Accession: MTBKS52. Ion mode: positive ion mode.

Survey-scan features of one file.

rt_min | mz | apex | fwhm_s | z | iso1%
11.37 | 543.275 | 6.3e1 | 4 | - | -
11.37 | 544.273 | 5.2e1 | 5 | 2 | 41
11.37 | 1036.579 | 4.1e1 | 5 | - | -
11.37 | 336.259 | 3.9e1 | 5 | - | -
11.37 | 243.208 | 3.8e1 | 6 | - | -
11.37 | 139.987 | 3.2e1 | 9 | - | -
11.38 | 1036.594 | 4.2e1 | 6 | - | -
11.38 | 263.237 | 3.9e1 | 4 | - | -
11.38 | 696.412 | 3.4e1 | 6 | - | -
11.38 | 617.241 | 3.4e1 | 5 | - | -
11.38 | 431.193 | 2.6e1 | 3 | - | -
11.39 | 569.245 | 3.7e1 | 6 | - | -
11.40 | 355.282 | 5.8e1 | 6 | - | -
11.40 | 505.241 | 2.7e1 | 3 | - | -
11.41 | 701.367 | 8.5e1 | 6 | 1 | 42
11.41 | 702.387 | 2.9e1 | 6 | - | -
11.42 | 139.990 | 3.2e1 | 4 | - | -
11.42 | 143.958 | 2.2e1 | 8 | - | -
11.43 | 128.952 | 2.6e1 | 25 | - | -
11.45 | 158.963 | 5.2e1 | 57 | - | -
11.47 | 141.962 | 2.9e1 | 6 | - | -
11.47 | 560.186 | 2.5e1 | 10 | - | -
11.48 | 259.203 | 2.6e1 | 7 | - | -
11.48 | 563.180 | 2.4e1 | 4 | - | -
11.48 | 500.270 | 8.0e1 | 3 | - | -
11.48 | 293.209 | 3.9e1 | 5 | - | -
11.48 | 561.181 | 2.9e1 | 9 | - | -
11.48 | 559.176 | 2.2e1 | 6 | - | -
11.48 | 532.207 | 2.1e1 | 3 | - | -
11.49 | 460.283 | 9.3e1 | 6 | - | -
11.49 | 955.576 | 8.4e1 | 3 | 1 | 54
11.49 | 500.277 | 7.3e1 | 7 | 1 | 35
11.49 | 997.619 | 5.3e1 | 5 | 1 | 73
11.49 | 505.257 | 4.0e1 | 6 | - | -
11.49 | 100.508 | 2.6e1 | 33 | - | -
11.49 | 410.191 | 2.4e1 | 4 | - | -
11.49 | 534.226 | 2.2e1 | 5 | - | -
11.50 | 984.544 | 8.8e1 | 6 | - | -
11.50 | 982.543 | 8.3e1 | 4 | - | -
11.50 | 1011.520 | 3.5e1 | 6 | 1 | 43
11.50 | 528.257 | 3.4e1 | 4 | - | -
11.50 | 461.276 | 2.8e1 | 6 | - | -
11.50 | 558.168 | 2.5e1 | 9 | - | -
11.50 | 370.163 | 2.2e1 | 5 | - | -
11.51 | 984.561 | 8.6e1 | 5 | 1 | 59
11.53 | 527.240 | 8.8e1 | 9 | - | -
11.53 | 287.627 | 3.8e1 | 6 | - | -
11.53 | 139.987 | 2.7e1 | 7 | - | -
11.53 | 1027.593 | 2.6e1 | 5 | - | -
11.53 | 529.256 | 9.3e1 | 6 | 1 | 33
11.53 | 1024.588 | 4.5e1 | 5 | 1 | 72
11.53 | 508.283 | 3.2e1 | 5 | - | -
11.53 | 288.625 | 3.1e1 | 6 | - | -
11.53 | 1013.523 | 3.0e1 | 4 | 1 | 43
11.53 | 540.754 | 2.6e1 | 4 | - | -
11.53 | 229.050 | 2.4e1 | 4 | - | -
11.53 | 502.325 | 2.2e1 | 4 | - | -
11.54 | 412.207 | 6.5e1 | 6 | - | -
11.54 | 548.294 | 5.3e1 | 4 | 2 | 52
11.54 | 619.260 | 5.0e1 | 6 | 1 | 29
11.54 | 549.292 | 2.8e1 | 3 | - | -
11.54 | 541.759 | 2.4e1 | 4 | - | -
11.54 | 1046.582 | 2.4e1 | 4 | - | -
11.54 | 576.252 | 2.3e1 | 4 | - | -
11.55 | 489.262 | 6.5e1 | 5 | - | -
11.55 | 1026.600 | 5.1e1 | 5 | - | -
11.55 | 547.298 | 4.4e1 | 4 | - | -
11.55 | 546.788 | 3.6e1 | 4 | - | -
11.55 | 545.781 | 2.8e1 | 5 | - | -
11.55 | 1075.501 | 2.6e1 | 3 | - | -
11.55 | 1077.503 | 2.4e1 | 5 | - | -
11.56 | 1043.560 | 2.3e1 | 3 | - | -
11.57 | 553.281 | 3.3e1 | 4 | - | -
11.59 | 583.414 | 2.4e1 | 8 | - | -
11.59 | 637.207 | 2.1e1 | 7 | - | -
11.59 | 405.262 | 5.8e1 | 5 | - | -
11.59 | 601.266 | 2.9e1 | 3 | - | -
11.60 | 423.268 | 5.4e1 | 4 | 1 | 36
11.60 | 184.987 | 2.1e1 | 5 | - | -
11.61 | 568.234 | 7.9e1 | 5 | - | -
11.61 | 542.275 | 7.7e1 | 3 | - | -
11.61 | 547.363 | 5.4e1 | 2 | - | -
11.61 | 570.231 | 3.1e1 | 3 | - | -
11.61 | 309.207 | 3.0e1 | 7 | - | -
11.61 | 269.172 | 2.4e1 | 5 | - | -
11.61 | 387.250 | 2.2e1 | 4 | - | -
11.62 | 569.241 | 7.4e1 | 5 | - | -
11.62 | 515.321 | 6.8e1 | 4 | - | -
11.62 | 243.212 | 5.4e1 | 6 | 1 | 23
11.62 | 571.241 | 5.0e1 | 6 | - | -
11.62 | 431.190 | 4.7e1 | 4 | - | -
11.62 | 545.267 | 3.8e1 | 3 | - | -
11.62 | 553.275 | 3.5e1 | 4 | - | -
11.62 | 1083.549 | 3.4e1 | 5 | - | -
11.62 | 406.181 | 2.6e1 | 4 | - | -
11.62 | 799.442 | 2.3e1 | 3 | - | -
11.63 | 511.252 | 8.0e1 | 4 | 1 | 29
11.63 | 543.772 | 7.6e1 | 4 | 1 | 58
11.63 | 800.436 | 5.1e1 | 5 | 1 | 60
11.63 | 1085.556 | 2.8e1 | 5 | - | -
11.63 | 596.301 | 2.3e1 | 4 | - | -
11.63 | 617.245 | 2.2e1 | 5 | - | -
11.64 | 635.202 | 3.0e1 | 6 | - | -
11.64 | 610.245 | 2.8e1 | 4 | - | -
11.64 | 561.263 | 2.4e1 | 5 | - | -
11.66 | 111.520 | 2.5e1 | 20 | - | -
11.66 | 501.277 | 2.3e1 | 7 | - | -
11.69 | 331.278 | 2.1e1 | 4 | - | -
11.69 | 141.961 | 3.9e1 | 14 | - | -
11.69 | 653.218 | 3.0e1 | 6 | - | -
11.70 | 650.209 | 2.9e1 | 5 | - | -
11.70 | 313.277 | 2.6e1 | 6 | - | -
11.73 | 651.217 | 3.3e1 | 6 | - | -
11.74 | 580.299 | 4.1e1 | 4 | - | -
11.76 | 353.273 | 2.2e1 | 3 | - | -
11.78 | 130.969 | 2.5e1 | 17 | - | -
11.81 | 1103.311 | 2.5e1 | 5 | - | -
11.81 | 112.517 | 2.2e1 | 9 | - | -
11.83 | 545.377 | 6.1e1 | 6 | 1 | 57
11.84 | 454.292 | 7.0e1 | 5 | - | -
11.84 | 904.537 | 2.8e1 | 6 | - | -
11.85 | 839.492 | 2.3e1 | 3 | - | -
11.87 | 141.959 | 3.3e1 | 13 | - | -
11.87 | 507.277 | 3.0e1 | 6 | - | -
11.88 | 115.965 | 2.5e1 | 36 | - | -
11.89 | 498.348 | 2.2e1 | 4 | - | -
11.90 | 186.959 | 2.2e1 | 6 | - | -
11.91 | 520.338 | 2.3e1 | 6 | 1 | 26
11.93 | 261.222 | 5.2e1 | 8 | - | -
11.93 | 507.270 | 4.6e1 | 10 | - | -
11.94 | 415.224 | 5.0e1 | 9 | - | -
11.94 | 365.271 | 2.4e1 | 4 | - | -
11.95 | 455.215 | 7.5e1 | 8 | - | -
11.95 | 865.462 | 2.3e1 | 3 | - | -
11.96 | 489.259 | 8.2e1 | 9 | - | -
11.96 | 434.243 | 4.0e1 | 6 | - | -
11.96 | 529.254 | 3.6e1 | 6 | - | -
11.96 | 143.962 | 2.9e1 | 20 | - | -
11.99 | 909.470 | 5.2e1 | 5 | - | -
11.99 | 904.522 | 3.0e1 | 4 | - | -
11.99 | 128.955 | 2.3e1 | 5 | - | -
12.00 | 545.378 | 9.2e1 | 4 | - | -
12.00 | 186.965 | 2.9e1 | 4 | - | -
12.02 | 679.403 | 3.1e1 | 8 | - | -
12.02 | 139.986 | 3.4e1 | 4 | - | -
12.03 | 277.215 | 2.6e1 | 10 | - | -
12.04 | 313.256 | 7.7e1 | 6 | - | -
12.04 | 110.018 | 2.9e1 | 16 | - | -
12.04 | 489.343 | 2.7e1 | 5 | - | -
12.05 | 677.373 | 5.8e1 | 6 | 1 | 54
12.05 | 331.284 | 3.4e1 | 5 | - | -
12.06 | 357.264 | 9.0e1 | 4 | 1 | 24
12.06 | 445.308 | 6.1e1 | 5 | - | -
12.06 | 703.393 | 3.9e1 | 8 | - | -
12.07 | 379.303 | 3.4e1 | 4 | - | -
12.08 | 380.335 | 5.2e1 | 6 | - | -
12.08 | 113.015 | 2.1e1 | 28 | - | -
12.09 | 143.961 | 2.8e1 | 8 | - | -
12.09 | 366.317 | 2.5e1 | 4 | - | -
12.13 | 476.273 | 5.1e1 | 6 | - | -
12.13 | 907.581 | 2.8e1 | 3 | - | -
12.13 | 619.281 | 2.2e1 | 5 | - | -
12.14 | 436.282 | 9.2e1 | 5 | - | -
12.15 | 262.146 | 3.8e1 | 6 | - | -
12.16 | 141.961 | 3.2e1 | 4 | - | -
12.16 | 949.614 | 2.9e1 | 4 | - | -
12.17 | 143.958 | 2.5e1 | 4 | - | -
12.18 | 161.101 | 2.2e1 | 5 | - | -
12.19 | 276.627 | 2.6e1 | 5 | - | -
12.19 | 991.670 | 8.1e1 | 4 | - | -
12.19 | 275.632 | 3.1e1 | 5 | - | -
12.19 | 478.321 | 3.0e1 | 5 | - | -
12.20 | 595.255 | 4.2e1 | 3 | - | -
12.20 | 597.296 | 4.0e1 | 6 | - | -
12.20 | 297.142 | 3.7e1 | 4 | - | -
12.21 | 513.301 | 4.2e1 | 6 | - | -
12.21 | 545.374 | 3.3e1 | 3 | - | -
12.22 | 355.287 | 3.6e1 | 4 | - | -
12.22 | 263.235 | 2.5e1 | 4 | - | -
12.22 | 537.311 | 2.3e1 | 4 | - | -
12.24 | 580.282 | 4.4e1 | 3 | - | -
12.24 | 539.322 | 3.0e1 | 6 | - | -
12.24 | 295.228 | 3.0e1 | 6 | - | -
12.24 | 619.278 | 2.7e1 | 5 | - | -
12.24 | 337.281 | 2.6e1 | 4 | - | -
12.25 | 540.328 | 2.1e1 | 3 | - | -
12.26 | 277.220 | 7.5e1 | 5 | - | -
12.26 | 158.962 | 3.7e1 | 4 | 1 | 16
12.27 | 433.240 | 3.3e1 | 9 | - | -
12.27 | 412.203 | 2.1e1 | 4 | - | -
12.28 | 240.098 | 3.2e1 | 7 | - | -
12.29 | 115.964 | 2.6e1 | 7 | - | -
12.30 | 141.959 | 3.8e1 | 8 | - | -
12.33 | 340.354 | 2.3e1 | 3 | - | -
12.36 | 158.962 | 3.3e1 | 10 | - | -
12.39 | 115.967 | 2.8e1 | 16 | - | -
12.40 | 703.391 | 3.0e1 | 4 | - | -
12.41 | 433.232 | 2.3e1 | 8 | - | -
12.42 | 336.261 | 2.5e1 | 3 | - | -
12.43 | 839.495 | 3.4e1 | 27 | - | -
12.44 | 568.400 | 3.6e1 | 7 | - | -
12.44 | 186.976 | 2.8e1 | 4 | - | -
12.46 | 481.311 | 3.0e1 | 3 | - | -
12.46 | 840.501 | 2.2e1 | 8 | - | -
12.51 | 539.318 | 5.6e1 | 6 | - | -
12.51 | 184.986 | 4.5e1 | 13 | - | -
12.52 | 340.355 | 3.2e1 | 10 | - | -
12.53 | 158.965 | 3.1e1 | 3 | - | -
12.53 | 140.995 | 2.4e1 | 11 | - | -
12.53 | 337.272 | 2.2e1 | 4 | - | -
12.54 | 141.961 | 3.2e1 | 8 | - | -
12.55 | 703.400 | 2.8e1 | 2 | - | -
12.55 | 544.340 | 2.8e1 | 5 | - | -
12.57 | 340.361 | 4.5e1 | 7 | - | -
12.58 | 301.141 | 4.5e1 | 5 | - | -
12.59 | 158.959 | 2.4e1 | 4 | - | -
12.60 | 149.024 | 6.2e1 | 6 | - | -
12.60 | 113.016 | 2.7e1 | 10 | - | -
12.63 | 548.367 | 2.4e1 | 5 | - | -
12.63 | 517.387 | 2.3e1 | 4 | 1 | 43
12.65 | 110.018 | 2.4e1 | 55 | - | -
12.67 | 158.961 | 3.2e1 | 5 | - | -
12.71 | 145.958 | 2.3e1 | 7 | - | -
12.73 | 546.314 | 7.9e1 | 3 | 1 | 32
12.73 | 580.323 | 3.2e1 | 2 | - | -
12.76 | 622.374 | 6.9e1 | 4 | 1 | 40
12.77 | 588.364 | 9.4e1 | 5 | - | -
12.78 | 303.688 | 2.5e1 | 5 | - | -
12.79 | 158.960 | 3.5e1 | 8 | - | -
12.80 | 184.986 | 4.5e1 | 27 | - | -
12.81 | 143.961 | 3.9e1 | 42 | - | -
12.82 | 100.508 | 4.6e1 | 49 | - | -
12.84 | 140.996 | 2.9e1 | 15 | - | -
12.84 | 182.963 | 2.3e1 | 5 | - | -
12.84 | 113.964 | 2.8e1 | 37 | - | -
12.90 | 158.965 | 2.8e1 | 4 | - | -
12.90 | 548.366 | 2.7e1 | 4 | - | -
12.90 | 473.162 | 2.1e1 | 3 | - | -
12.92 | 861.478 | 2.1e1 | 5 | 1 | 57
12.93 | 141.961 | 2.9e1 | 6 | - | -
12.93 | 141.984 | 2.5e1 | 9 | - | -
12.95 | 491.279 | 6.0e1 | 5 | - | -
12.95 | 113.014 | 2.6e1 | 33 | - | -
12.95 | 186.984 | 2.2e1 | 6 | - | -
12.96 | 491.273 | 7.4e1 | 8 | - | -
12.96 | 563.195 | 2.3e1 | 5 | - | -
12.97 | 334.309 | 3.2e1 | 3 | - | -
12.98 | 840.508 | 4.1e1 | 17 | - | -
12.99 | 565.210 | 4.9e1 | 11 | - | -
12.99 | 158.962 | 2.4e1 | 4 | - | -
13.00 | 742.480 | 9.2e1 | 4 | - | -
13.00 | 497.310 | 6.4e1 | 5 | - | -
13.00 | 473.263 | 5.6e1 | 10 | - | -
13.00 | 689.418 | 4.7e1 | 4 | - | -
13.00 | 707.431 | 2.4e1 | 3 | - | -
13.01 | 749.423 | 4.8e1 | 5 | - | -
13.01 | 335.256 | 6.7e1 | 6 | - | -
13.01 | 812.465 | 4.3e1 | 4 | - | -
13.01 | 719.366 | 2.6e1 | 5 | - | -
13.01 | 720.356 | 2.3e1 | 5 | - | -
13.01 | 391.181 | 2.1e1 | 3 | - | -
13.02 | 464.214 | 3.0e1 | 4 | 2 | 50
13.03 | 466.219 | 7.9e1 | 5 | - | -
13.03 | 335.261 | 7.3e1 | 6 | - | -
13.03 | 693.452 | 6.9e1 | 5 | 1 | 35
13.03 | 926.438 | 3.1e1 | 3 | - | -
13.03 | 901.981 | 2.8e1 | 3 | - | -
13.03 | 622.370 | 2.3e1 | 4 | - | -
13.04 | 588.366 | 3.6e1 | 6 | 1 | 36
13.05 | 143.958 | 3.1e1 | 4 | - | -
13.05 | 243.888 | 2.1e1 | 8 | - | -
13.06 | 158.962 | 2.7e1 | 10 | - | -
13.07 | 184.988 | 4.0e1 | 18 | - | -
13.07 | 115.965 | 3.0e1 | 42 | - | -
13.08 | 143.961 | 3.6e1 | 3 | - | -
13.09 | 141.988 | 2.6e1 | 4 | - | -
13.09 | 141.958 | 2.2e1 | 6 | - | -
13.12 | 391.181 | 4.3e1 | 2 | 2 | 40
13.12 | 827.425 | 3.4e1 | 4 | 1 | 81
13.12 | 659.357 | 3.1e1 | 5 | 1 | 42
13.12 | 447.221 | 3.1e1 | 4 | - | -
13.12 | 467.219 | 2.5e1 | 4 | - | -
13.12 | 464.221 | 2.3e1 | 5 | - | -
13.12 | 742.475 | 8.8e1 | 5 | 1 | 47
13.12 | 465.723 | 5.0e1 | 4 | - | -
13.12 | 335.148 | 4.2e1 | 3 | - | -
13.12 | 901.487 | 2.6e1 | 3 | - | -
13.13 | 271.189 | 3.1e1 | 6 | - | -
13.15 | 335.256 | 8.0e1 | 6 | 1 | 24
13.15 | 279.198 | 6.8e1 | 4 | - | -
13.16 | 261.221 | 8.4e1 | 5 | - | -
13.17 | 840.505 | 2.9e1 | 7 | - | -
13.17 | 243.212 | 2.6e1 | 4 | - | -
13.17 | 409.182 | 2.5e1 | 2 | - | -
13.18 | 143.963 | 4.0e1 | 6 | - | -
13.20 | 269.182 | 2.3e1 | 3 | - | -
13.21 | 458.233 | 3.7e1 | 6 | - | -
13.21 | 488.167 | 2.9e1 | 3 | - | -
13.21 | 245.227 | 2.2e1 | 6 | - | -
13.22 | 891.468 | 2.6e1 | 4 | - | -
13.23 | 869.487 | 9.1e1 | 8 | 1 | 47
13.24 | 263.238 | 6.9e1 | 9 | - | -
13.25 | 493.167 | 4.6e1 | 8 | - | -
13.25 | 113.016 | 2.7e1 | 4 | - | -
13.26 | 489.169 | 3.0e1 | 7 | - | -
13.28 | 515.322 | 4.5e1 | 3 | - | -
13.28 | 458.238 | 3.4e1 | 7 | - | -
13.28 | 545.375 | 3.1e1 | 6 | - | -
13.28 | 339.279 | 2.6e1 | 8 | - | -
13.28 | 313.274 | 3.1e1 | 4 | - | -
13.29 | 839.495 | 6.1e1 | 35 | - | -
13.30 | 243.890 | 2.1e1 | 4 | - | -
13.31 | 436.256 | 2.1e1 | 6 | - | -
13.32 | 184.986 | 5.1e1 | 33 | - | -
13.33 | 140.998 | 3.2e1 | 11 | - | -
13.33 | 418.245 | 2.9e1 | 4 | - | -
13.34 | 112.516 | 3.0e1 | 13 | - | -
13.34 | 493.168 | 2.9e1 | 3 | - | -
13.34 | 895.421 | 2.7e1 | 5 | - | -
13.34 | 158.962 | 2.1e1 | 8 | - | -
13.35 | 840.498 | 3.7e1 | 7 | - | -
13.36 | 113.015 | 3.5e1 | 15 | - | -
13.39 | 545.385 | 3.3e1 | 9 | 1 | 42
13.40 | 143.962 | 4.7e1 | 13 | - | -
13.41 | 917.506 | 4.7e1 | 2 | - | -
13.41 | 780.453 | 3.1e1 | 4 | - | -
13.43 | 779.458 | 6.2e1 | 8 | 1 | 44
13.44 | 507.263 | 2.6e1 | 5 | - | -
13.45 | 457.224 | 3.1e1 | 4 | - | -
13.45 | 555.288 | 2.4e1 | 10 | - | -
13.46 | 917.520 | 7.0e1 | 5 | 1 | 52
13.46 | 839.506 | 5.7e1 | 3 | - | -
13.46 | 967.546 | 4.1e1 | 5 | - | -
13.47 | 139.990 | 5.9e1 | 13 | - | -
13.47 | 141.988 | 3.0e1 | 4 | - | -
13.47 | 524.373 | 2.9e1 | 5 | - | -
13.47 | 840.497 | 2.7e1 | 4 | 1 | 51
13.47 | 861.487 | 2.1e1 | 3 | - | -
13.48 | 537.189 | 6.2e1 | 5 | - | -
13.48 | 512.229 | 4.3e1 | 4 | - | -
13.48 | 745.420 | 2.4e1 | 4 | - | -
13.48 | 582.216 | 2.1e1 | 3 | - | -
13.50 | 841.507 | 2.2e1 | 11 | - | -
13.50 | 967.535 | 6.3e1 | 5 | - | -
13.50 | 705.335 | 2.4e1 | 7 | - | -
13.50 | 464.209 | 2.4e1 | 8 | - | -
13.50 | 848.508 | 2.4e1 | 10 | - | -
13.51 | 888.519 | 5.3e1 | 6 | - | -
13.51 | 507.252 | 3.2e1 | 7 | - | -
13.53 | 917.507 | 6.2e1 | 3 | 1 | 70
13.53 | 1024.459 | 3.9e1 | 5 | - | -
13.53 | 1503.727 | 3.4e1 | 5 | - | -
13.53 | 1121.377 | 2.8e1 | 11 | - | -
13.53 | 539.684 | 2.4e1 | 8 | - | -
13.54 | 536.191 | 5.0e1 | 6 | - | -
13.54 | 491.276 | 3.7e1 | 13 | - | -
13.54 | 473.266 | 3.5e1 | 5 | - | -
13.54 | 300.975 | 3.3e1 | 13 | - | -
13.54 | 543.185 | 2.6e1 | 14 | - | -
13.54 | 973.463 | 2.5e1 | 6 | - | -
13.55 | 1019.465 | 4.7e1 | 6 | 1 | 72
13.55 | 887.493 | 4.3e1 | 2 | - | -
13.55 | 847.519 | 4.1e1 | 6 | - | -
13.55 | 300.982 | 3.2e1 | 7 | - | -
13.55 | 580.206 | 2.7e1 | 6 | - | -
13.55 | 1009.503 | 2.6e1 | 6 | - | -
13.55 | 509.280 | 2.3e1 | 8 | - | -
13.56 | 313.266 | 8.0e1 | 9 | - | -
13.56 | 304.973 | 6.4e1 | 12 | - | -
13.56 | 1503.739 | 5.7e1 | 6 | - | -
13.56 | 1504.707 | 4.6e1 | 7 | - | -
13.56 | 291.605 | 4.1e1 | 16 | - | -
13.56 | 889.523 | 3.9e1 | 5 | - | -
13.56 | 512.728 | 3.3e1 | 8 | - | -
13.56 | 336.326 | 3.1e1 | 3 | - | -
13.56 | 338.280 | 2.7e1 | 9 | - | -
13.56 | 641.105 | 2.6e1 | 10 | - | -
13.56 | 547.393 | 2.2e1 | 4 | - | -
13.56 | 271.093 | 5.4e1 | 15 | - | -
13.56 | 578.202 | 5.4e1 | 9 | - | -
13.56 | 780.321 | 3.8e1 | 7 | 2 | 55
13.56 | 1018.451 | 3.1e1 | 8 | - | -
13.56 | 336.335 | 2.8e1 | 4 | - | -
13.56 | 140.994 | 2.8e1 | 8 | - | -
13.56 | 514.309 | 2.3e1 | 4 | - | -
13.56 | 510.227 | 2.2e1 | 3 | - | -
13.57 | 639.133 | 3.1e1 | 8 | - | -
13.57 | 780.312 | 3.0e1 | 5 | - | -
13.57 | 143.961 | 2.7e1 | 4 | - | -
13.57 | 1025.457 | 2.7e1 | 7 | - | -
13.57 | 1123.383 | 2.3e1 | 7 | - | -
13.57 | 615.408 | 2.1e1 | 6 | - | -
13.58 | 529.385 | 8.7e1 | 8 | - | -
13.58 | 917.519 | 8.5e1 | 8 | 1 | 38
13.58 | 537.186 | 7.1e1 | 11 | - | -
13.58 | 484.270 | 7.1e1 | 13 | - | -
13.58 | 839.498 | 6.2e1 | 7 | 1 | 42
13.58 | 1505.723 | 4.7e1 | 6 | 1 | 65
13.58 | 633.409 | 3.3e1 | 6 | - | -
13.58 | 992.557 | 3.2e1 | 6 | - | -
